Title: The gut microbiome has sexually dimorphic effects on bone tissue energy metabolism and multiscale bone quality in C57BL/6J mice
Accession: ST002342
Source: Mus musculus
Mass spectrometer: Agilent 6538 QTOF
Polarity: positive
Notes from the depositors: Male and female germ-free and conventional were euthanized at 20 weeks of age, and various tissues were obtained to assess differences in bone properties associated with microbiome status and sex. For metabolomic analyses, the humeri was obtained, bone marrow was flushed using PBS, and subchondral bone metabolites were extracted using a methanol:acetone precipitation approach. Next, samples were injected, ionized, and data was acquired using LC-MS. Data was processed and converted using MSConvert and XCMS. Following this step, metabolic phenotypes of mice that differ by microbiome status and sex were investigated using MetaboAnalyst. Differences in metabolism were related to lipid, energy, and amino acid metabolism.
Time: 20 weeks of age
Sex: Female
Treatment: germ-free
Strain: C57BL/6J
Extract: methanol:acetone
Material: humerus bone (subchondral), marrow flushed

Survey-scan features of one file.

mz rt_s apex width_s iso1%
237.869 699 1.2e3 20 -
217.103 700 4.7e3 59 -
111.940 700 2.6e3 16 -
301.134 700 1.7e3 63 -
157.886 700 1.4e3 46 -
126.961 702 3.6e3 37 -
130.155 702 2.1e3 119 -
241.877 702 1.5e3 34 -
297.164 702 1.3e3 18 -
120.964 703 3.3e3 10 -
110.945 703 1.7e3 14 -
121.086 703 1.6e3 11 -
166.133 703 1.5e3 15 -
126.089 703 1.5e3 10 -
132.099 703 1.1e3 18 -
272.873 703 9.4e2 7 -
214.136 704 1.8e3 60 -
213.886 704 1.8e3 33 -
108.961 706 2.7e3 11 -
177.955 706 1.3e3 35 -
221.874 706 1.2e3 37 -
132.063 707 9.5e2 5 -
123.962 708 3.3e3 30 -
120.968 710 3.0e3 14 -
217.097 713 5.1e3 11 -
102.940 713 1.8e3 42 -
105.940 713 1.7e3 18 -
161.101 714 1.1e3 16 -
108.080 715 3.0e3 12 -
111.940 715 2.4e3 7 -
166.128 717 2.5e3 33 -
116.928 717 2.0e3 68 -
305.154 717 1.4e3 22 -
132.063 717 1.4e3 16 -
246.857 717 1.2e3 11 -
201.883 717 1.1e3 20 -
193.991 717 1.1e3 7 -
234.902 718 1.3e3 14 -
123.135 719 1.8e3 298 -
148.093 719 1.2e3 14 -
